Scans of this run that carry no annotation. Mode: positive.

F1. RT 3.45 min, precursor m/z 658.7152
strong (>30%): 245.104 344.168 583.317 455.261
medium (5-30%): 84.060 524.324 342.180 197.118 638.354 129.087

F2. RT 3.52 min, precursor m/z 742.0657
strong (>30%): 200.126 666.690 666.357
medium (5-30%): 666.021 228.125 245.104 86.075 327.674 183.095 325.183

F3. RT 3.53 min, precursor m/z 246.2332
strong (>30%): 246.232
medium (5-30%): 88.055 228.222 106.066 202.208
weak (<5%): 189.104 178.117 212.989 102.073 141.997

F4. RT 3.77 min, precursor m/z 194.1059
strong (>30%): 107.031 135.028
medium (5-30%): 79.033 88.020 132.943 137.090 86.955 121.064 122.068 136.031

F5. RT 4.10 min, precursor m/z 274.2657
strong (>30%): 274.265
medium (5-30%): 106.068 88.057 256.259 163.998 130.998 184.115
weak (<5%): 186.977 84.917 180.932

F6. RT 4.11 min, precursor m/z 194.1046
strong (>30%): 135.028 107.032
medium (5-30%): 82.915 95.030 109.083 158.913 177.086 135.934 132.914 136.082

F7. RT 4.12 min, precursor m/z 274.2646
strong (>30%): 274.265
medium (5-30%): 256.253 106.068 88.057 102.073
weak (<5%): 85.080 257.255 198.057 212.230 184.063

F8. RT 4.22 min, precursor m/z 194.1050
strong (>30%): 135.027 107.031
medium (5-30%): 136.030 194.107 118.068 136.945 137.028 192.072 128.035 84.939

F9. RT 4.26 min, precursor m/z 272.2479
strong (>30%): 254.237 106.069
medium (5-30%): 212.225 272.246 256.250 88.056 83.004 260.921 230.235 200.932

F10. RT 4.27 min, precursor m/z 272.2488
strong (>30%): 254.239 256.252 88.056
medium (5-30%): 100.058 86.041 178.927 158.911 106.067 156.121 272.252

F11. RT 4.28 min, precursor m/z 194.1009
strong (>30%): 135.027 107.032
medium (5-30%): 77.018 108.033 151.085 93.051
weak (<5%): 173.013 165.998 132.910 122.079

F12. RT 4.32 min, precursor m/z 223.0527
strong (>30%): 207.019 190.987 209.004
medium (5-30%): 158.954 209.998 196.942 90.960 172.944 220.874 174.875

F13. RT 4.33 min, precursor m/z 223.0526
strong (>30%): 207.022 208.999 190.988
medium (5-30%): 209.996 208.022 141.940 168.949 118.981 134.979 117.873

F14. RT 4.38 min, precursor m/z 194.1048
strong (>30%): 135.028 107.031
medium (5-30%): 108.036 149.094 91.033 166.003 98.041 128.930
weak (<5%): 143.929 114.989

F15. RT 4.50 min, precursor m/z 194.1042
strong (>30%): 135.028 107.031
medium (5-30%): 120.069 133.052 170.943 119.019 79.023 94.048 106.048 91.032

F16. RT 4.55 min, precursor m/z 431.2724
strong (>30%): 431.272
medium (5-30%): 226.954
weak (<5%): 355.271 258.904 171.004 274.914 326.145 217.023 236.104 365.020

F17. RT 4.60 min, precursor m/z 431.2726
strong (>30%): 431.273
medium (5-30%): 355.257
weak (<5%): 429.226 356.261 411.216 393.204 412.216 357.262 159.101 245.145

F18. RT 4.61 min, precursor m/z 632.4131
strong (>30%): 355.257 465.249
medium (5-30%): 356.261 373.267 431.273 447.237 466.252 483.260
weak (<5%): 337.246 374.273

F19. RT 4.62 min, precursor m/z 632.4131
strong (>30%): 355.257
medium (5-30%): 356.260 373.268 465.251 447.242 431.274 466.254 448.243
weak (<5%): 357.265 374.273

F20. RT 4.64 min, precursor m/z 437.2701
strong (>30%): 355.254 434.284 356.258 427.195 409.180
medium (5-30%): 430.218 411.183 435.277 429.233 163.135

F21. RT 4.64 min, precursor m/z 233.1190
strong (>30%): 224.112 183.076 105.050 233.118 81.050 169.056
medium (5-30%): 183.099 197.092 170.069 175.017

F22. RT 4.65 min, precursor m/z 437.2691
strong (>30%): 355.254 409.178 427.190
medium (5-30%): 356.259 434.280 213.152 357.263 361.172 417.233 144.837

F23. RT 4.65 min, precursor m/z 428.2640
strong (>30%): 355.257
medium (5-30%): 356.259 245.143 373.266 411.218
weak (<5%): 337.246 199.136 213.153 147.101 357.267

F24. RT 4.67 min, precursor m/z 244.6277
strong (>30%): 224.114 233.119 206.101 215.106
medium (5-30%): 107.068 197.095 170.064 183.073 177.071 105.052

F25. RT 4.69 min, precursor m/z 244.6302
strong (>30%): 224.112 105.052 206.103 169.057 81.051 170.062 97.949 107.067 145.085 233.120

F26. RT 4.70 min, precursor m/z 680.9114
strong (>30%): 355.257
medium (5-30%): 373.267 356.262 466.248 465.250 447.237 483.261 632.407 428.261 410.254

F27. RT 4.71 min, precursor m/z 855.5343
strong (>30%): 855.533 465.253 447.237 453.251
medium (5-30%): 431.273 448.247 355.259 483.249 466.249 642.388

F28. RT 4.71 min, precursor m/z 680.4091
strong (>30%): 355.256 373.269 356.263
medium (5-30%): 447.242 465.244 428.269 632.920 431.277 247.162 632.411

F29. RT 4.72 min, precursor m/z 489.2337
strong (>30%): 465.249 447.237 431.270 453.253 80.927 466.253 448.239
medium (5-30%): 432.275 82.924 483.273

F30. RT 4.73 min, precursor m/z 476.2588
strong (>30%): 355.258 465.250 447.237
medium (5-30%): 432.283 356.261 431.269 433.284 357.261 448.243 429.230

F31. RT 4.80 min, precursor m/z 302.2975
strong (>30%): 302.296
medium (5-30%): 88.055 176.831 223.031 289.069 102.077 230.025 258.270 84.976 148.018

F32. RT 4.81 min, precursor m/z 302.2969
strong (>30%): 302.297
medium (5-30%): 106.067 88.057 284.283 258.272 226.779
weak (<5%): 210.102 282.900 233.117 136.899

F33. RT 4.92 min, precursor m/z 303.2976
strong (>30%): 284.290 285.288 109.091 155.064 211.854 87.078 226.927 151.105 143.931
medium (5-30%): 154.073

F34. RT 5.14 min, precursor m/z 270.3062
strong (>30%): 270.306 186.209
medium (5-30%): 85.081
weak (<5%): 184.198 84.941 187.214 102.108 256.253 268.097 169.999

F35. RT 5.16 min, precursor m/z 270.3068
strong (>30%): 270.307 186.208
weak (<5%): 102.111 85.081 187.212 184.195 185.200 86.086 231.066 172.070

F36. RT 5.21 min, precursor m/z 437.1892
strong (>30%): 437.190
medium (5-30%): 158.951 175.013 276.055 175.139 206.915 252.993 435.102 106.932 349.151

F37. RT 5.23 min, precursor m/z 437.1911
strong (>30%): 437.189
medium (5-30%): 303.111 298.135 317.141 281.010 158.908
weak (<5%): 174.973 233.101 266.923 232.905

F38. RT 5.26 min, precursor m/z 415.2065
strong (>30%): 119.068
medium (5-30%): 135.064 107.067 91.034
weak (<5%): 272.129 120.070 118.057 192.977 194.921 99.028

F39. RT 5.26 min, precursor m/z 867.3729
strong (>30%): 453.163
medium (5-30%): 454.168 455.163 90.957
weak (<5%): 763.223 466.824 683.260 245.096 594.875 572.088

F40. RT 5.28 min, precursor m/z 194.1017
strong (>30%): 135.027 107.033
medium (5-30%): 87.996 164.091 98.040 80.970
weak (<5%): 134.047 151.069 118.926 98.085

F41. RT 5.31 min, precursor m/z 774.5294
strong (>30%): 437.189
medium (5-30%): 438.193 226.939 699.953 437.237 474.091 362.222 575.016 439.186 300.872

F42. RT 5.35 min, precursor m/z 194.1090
strong (>30%): 135.029 107.030
medium (5-30%): 143.933 151.040 97.969 167.902 127.025 178.124 132.914 141.126

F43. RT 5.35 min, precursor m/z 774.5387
strong (>30%): 437.188
medium (5-30%): 438.194 439.191 226.943 200.939 330.894 370.941 129.083 434.811 693.160

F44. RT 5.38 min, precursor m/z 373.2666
strong (>30%): 355.256 133.085 247.159 255.196
medium (5-30%): 105.052 213.155 159.100 262.182 93.051 119.067

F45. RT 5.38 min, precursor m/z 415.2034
strong (>30%): 119.068
medium (5-30%): 413.260 135.067 258.965 103.033 220.860 217.189 320.887 107.072 288.979

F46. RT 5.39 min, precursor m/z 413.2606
strong (>30%): 119.069
medium (5-30%): 413.260 107.070 173.113 119.025 256.884 307.895 85.008 273.910 255.952

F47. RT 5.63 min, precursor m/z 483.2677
strong (>30%): 437.259 438.264
medium (5-30%): 455.268 439.260
weak (<5%): 441.243 366.967 435.248 480.068 446.125 356.065

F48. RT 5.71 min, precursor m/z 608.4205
strong (>30%): 357.272
medium (5-30%): 358.276 449.254 467.265 431.242 339.261 359.280 468.271 450.257
weak (<5%): 412.274

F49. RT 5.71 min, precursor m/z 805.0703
strong (>30%): 415.277
medium (5-30%): 416.281 433.288
weak (<5%): 434.291 357.273 608.419 417.282 608.920

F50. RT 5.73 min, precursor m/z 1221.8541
strong (>30%): 829.559 437.261 830.564
medium (5-30%): 825.550 831.565 438.264 824.547 823.544
weak (<5%): 827.543 832.577

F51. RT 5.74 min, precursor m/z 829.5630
strong (>30%): 437.261 437.191 438.264
medium (5-30%): 415.281 438.195 829.558 357.274
weak (<5%): 416.282 439.265 825.553

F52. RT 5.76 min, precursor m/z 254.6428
strong (>30%): 225.120 216.117 107.068 177.072 207.112 93.053 184.082 198.100 170.065 109.083

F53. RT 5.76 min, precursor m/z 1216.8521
strong (>30%): 823.543 824.546 829.560
medium (5-30%): 437.262 830.564 825.549 438.260
weak (<5%): 827.541 831.574 826.554

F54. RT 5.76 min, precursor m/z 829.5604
strong (>30%): 437.261 437.189 829.563
medium (5-30%): 438.265 415.277 757.528 438.198 416.282 825.541
weak (<5%): 433.290

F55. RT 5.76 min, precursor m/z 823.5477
strong (>30%): 823.540 437.258 449.255 431.248 627.388 467.266
medium (5-30%): 468.266 437.189 627.893 438.266

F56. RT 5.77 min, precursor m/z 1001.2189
strong (>30%): 608.421 608.922 609.425
medium (5-30%): 357.272 609.925 823.542 599.409 610.426
weak (<5%): 358.275 599.924

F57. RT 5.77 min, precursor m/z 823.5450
strong (>30%): 823.539
medium (5-30%): 437.261 431.253 415.276 432.258 627.894 628.401 433.253 437.199 467.269

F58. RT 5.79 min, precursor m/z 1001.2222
strong (>30%): 608.419 608.921 609.421
medium (5-30%): 357.274 823.539 599.418 609.926
weak (<5%): 824.542 421.767 358.273

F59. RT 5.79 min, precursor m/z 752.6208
strong (>30%): 415.279 416.280 360.317 433.290
medium (5-30%): 522.250 361.321 83.043 357.274 278.146 358.268

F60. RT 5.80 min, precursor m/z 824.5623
strong (>30%): 437.261
medium (5-30%): 449.254 467.265 431.253 450.255 437.191 438.265 609.384 415.278 627.387

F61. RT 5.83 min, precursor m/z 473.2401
strong (>30%): 415.279 431.245 80.926 449.254 437.266 413.235 140.052 467.265 416.292
medium (5-30%): 433.290

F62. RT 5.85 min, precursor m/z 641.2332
strong (>30%): 437.260
medium (5-30%): 573.244 505.249 194.111 410.864 201.157 438.262 506.275 129.060 559.204

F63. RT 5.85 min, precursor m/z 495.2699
strong (>30%): 437.260
medium (5-30%): 438.263 432.243 383.186 178.074 128.940 320.087 288.197 209.141 271.245

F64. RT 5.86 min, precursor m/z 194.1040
strong (>30%): 135.029
medium (5-30%): 107.029 136.033 107.070 161.039 108.032 119.073 194.103
weak (<5%): 135.088

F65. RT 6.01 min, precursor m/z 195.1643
strong (>30%): 135.027 107.031
medium (5-30%): 135.103 136.033 77.016 78.963 135.078 97.050 139.093 83.030

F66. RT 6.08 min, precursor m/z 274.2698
strong (>30%): 88.055 102.073 272.252 254.240 255.130 229.095 128.926 93.050 99.024 202.108

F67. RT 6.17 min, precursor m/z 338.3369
strong (>30%): 97.082 121.084 95.067 83.065 97.045 81.050 100.057 135.098
medium (5-30%): 86.042 93.050

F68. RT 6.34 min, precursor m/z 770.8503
strong (>30%): 437.189 226.937 357.273
medium (5-30%): 158.951 504.856 488.893 362.914 438.184 370.881 200.941

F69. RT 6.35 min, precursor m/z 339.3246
strong (>30%): 97.083 83.066 321.310 100.057 135.102 121.084 111.099 128.091 109.083 303.294

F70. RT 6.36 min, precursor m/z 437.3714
strong (>30%): 95.066 404.318 117.051 385.308 402.327 123.105 184.872 174.966 403.428 185.877

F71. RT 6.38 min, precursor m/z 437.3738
strong (>30%): 107.069 101.053 403.335 200.146 357.321 94.055 223.094 393.203 184.876 221.150

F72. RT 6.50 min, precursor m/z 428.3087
strong (>30%): 90.957
medium (5-30%): 158.948 226.943 186.877 210.179 195.085 272.990 152.008 166.072 176.960

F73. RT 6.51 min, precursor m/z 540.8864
strong (>30%): 200.941
medium (5-30%): 539.209 352.024 282.277 266.139 272.130 226.940 283.209 401.103 410.096

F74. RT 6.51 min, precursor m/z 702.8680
strong (>30%): 226.940 158.951
medium (5-30%): 362.841 90.956 362.920 362.336 360.316 280.913 226.875 666.947

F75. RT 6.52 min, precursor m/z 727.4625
strong (>30%): 727.455
medium (5-30%): 320.856 321.857 306.913 368.858 264.930 628.973 200.091 331.175 551.065

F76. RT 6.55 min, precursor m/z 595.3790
strong (>30%): 595.384
medium (5-30%): 252.867 352.903 200.942 280.914 330.336 184.879 283.247 173.121 440.927

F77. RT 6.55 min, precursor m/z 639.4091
strong (>30%): 639.409
medium (5-30%): 226.938 636.455 158.947 569.313 266.844 315.193 437.254 200.940 293.092

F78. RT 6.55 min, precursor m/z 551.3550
strong (>30%): 551.353
medium (5-30%): 109.083 415.136 436.263 494.230 447.291 158.951 464.796 519.297 211.087

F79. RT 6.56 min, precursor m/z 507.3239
strong (>30%): 507.331
medium (5-30%): 437.265 128.940 124.033 179.094 476.275 75.027 184.885 504.352 244.130

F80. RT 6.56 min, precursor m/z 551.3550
strong (>30%): 551.361
medium (5-30%): 438.265 530.371 355.164 437.257 90.957 268.291 346.798 548.158 267.073

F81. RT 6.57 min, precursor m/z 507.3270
strong (>30%): 507.326
medium (5-30%): 233.096 193.997 300.890 504.840 151.009 175.948 254.889 128.939 419.220

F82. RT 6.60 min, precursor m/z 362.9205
strong (>30%): 90.958 158.950
medium (5-30%): 226.941 237.186 361.339 280.217 83.042 159.138 236.216 333.284

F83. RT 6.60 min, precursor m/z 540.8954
strong (>30%): 200.941
medium (5-30%): 336.922 292.869 361.257 226.943 284.279 127.042 201.946 283.190 102.073

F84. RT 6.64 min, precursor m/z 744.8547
strong (>30%): 200.942
medium (5-30%): 336.920 158.952 184.875 409.049 442.817 387.868 83.037 128.937 201.942

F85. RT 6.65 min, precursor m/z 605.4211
strong (>30%): 200.938 605.418 336.917
medium (5-30%): 128.938 109.093 267.964 343.214 104.085 404.911 362.804

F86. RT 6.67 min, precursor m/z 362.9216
strong (>30%): 90.958
medium (5-30%): 158.950 226.943 361.269 107.068 82.928 273.081 300.881 361.234 220.932

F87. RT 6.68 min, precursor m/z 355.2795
strong (>30%): 355.278 115.041
medium (5-30%): 90.960 119.066 181.116 85.081 82.925 107.066 157.093 91.036

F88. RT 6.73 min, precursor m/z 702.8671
strong (>30%): 226.940
medium (5-30%): 90.957 158.948 362.845 252.871 362.922 294.862 429.254 200.947 293.097

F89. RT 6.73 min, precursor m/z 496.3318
strong (>30%): 226.941 90.958 158.949
medium (5-30%): 83.043 200.946 237.096 494.274 200.194 433.079 312.989

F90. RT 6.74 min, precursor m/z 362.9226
strong (>30%): 90.957
medium (5-30%): 226.943 158.946 361.136 361.250 91.960 161.008 109.085 320.142 237.095

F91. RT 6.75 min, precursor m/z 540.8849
strong (>30%): 200.940
medium (5-30%): 257.255 256.251 283.251 311.284 309.274 90.959 274.264 226.871
weak (<5%): 336.922

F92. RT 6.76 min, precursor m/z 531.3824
strong (>30%): 531.383 200.942
medium (5-30%): 226.946 158.948 333.875 143.999 184.879 231.162 392.971 331.221

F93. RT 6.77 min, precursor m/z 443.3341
strong (>30%): 443.332
medium (5-30%): 231.075 441.427 124.922 151.107 159.103 262.848 128.937 299.055 358.145

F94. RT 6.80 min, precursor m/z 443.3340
strong (>30%): 441.317 128.934 311.296 102.994 215.142 311.176 119.067 184.876 292.935 181.111

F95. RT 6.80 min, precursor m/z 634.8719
strong (>30%): 226.940
medium (5-30%): 158.949 362.849 362.920 499.072 228.949 294.852 552.001 381.295 363.043

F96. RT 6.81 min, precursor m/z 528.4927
strong (>30%): 283.254
medium (5-30%): 90.959 284.259 525.848 525.363 346.788 434.801 252.880 89.041 526.830

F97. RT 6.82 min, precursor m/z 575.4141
strong (>30%): 575.415
medium (5-30%): 200.940 226.944 138.120 527.165 98.901 342.844 277.135 573.385 187.011

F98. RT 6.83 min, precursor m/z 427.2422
strong (>30%): 90.957 158.950 226.936
medium (5-30%): 184.877 91.034 357.145 133.090 97.082 206.112 342.205

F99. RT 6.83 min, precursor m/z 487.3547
strong (>30%): 487.358
medium (5-30%): 90.958 485.108 80.928 429.266 283.255 200.188 158.949 219.014 137.115

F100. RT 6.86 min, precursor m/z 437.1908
strong (>30%): 437.189 357.273 184.876
medium (5-30%): 252.866 167.094 249.171 149.080 163.136 215.171 203.170

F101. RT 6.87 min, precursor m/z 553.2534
strong (>30%): 553.257
medium (5-30%): 550.631 551.634
weak (<5%): 419.184 437.253 226.943 133.045 296.327 128.937 321.093

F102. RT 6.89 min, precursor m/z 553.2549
strong (>30%): 553.253
medium (5-30%): 550.625 551.635 419.175
weak (<5%): 226.938 551.348 216.917 186.953 437.268 313.185

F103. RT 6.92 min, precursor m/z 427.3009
strong (>30%): 90.957 158.950
medium (5-30%): 226.942 427.297 107.071 358.140 425.278 274.134 240.987 215.127

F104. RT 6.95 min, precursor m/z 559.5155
strong (>30%): 559.517
medium (5-30%): 311.287 158.947 216.910 226.940 238.920 155.058 128.935 284.244 425.228

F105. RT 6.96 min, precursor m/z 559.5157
strong (>30%): 559.512
medium (5-30%): 158.948 90.957 128.935 357.148 238.920 358.144 184.879 226.943 557.550

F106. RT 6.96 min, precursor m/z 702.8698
strong (>30%): 226.942
medium (5-30%): 158.950 362.919 227.943 90.960 699.442 294.859
weak (<5%): 228.941 294.932 430.851

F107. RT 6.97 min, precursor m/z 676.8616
strong (>30%): 200.940
medium (5-30%): 336.919 226.940
weak (<5%): 404.916 292.845 109.054 349.228 303.002 338.329 675.332

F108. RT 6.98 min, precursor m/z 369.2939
strong (>30%): 369.292
medium (5-30%): 107.068 268.982 184.869 204.988 185.873 135.104 231.134 309.164 166.996

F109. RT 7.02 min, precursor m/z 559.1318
strong (>30%): 559.133
medium (5-30%): 90.958 226.943 283.256 128.936 80.927
weak (<5%): 311.286 357.134 301.208 312.292

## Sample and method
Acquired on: maXis
Strain: Prevotella denticola F0289, Oral Taxon 291
Method: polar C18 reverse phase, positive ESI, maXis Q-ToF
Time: 72 h anaerobic incubation
Medium: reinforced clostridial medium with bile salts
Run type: medium control
Extract: methanol
Study: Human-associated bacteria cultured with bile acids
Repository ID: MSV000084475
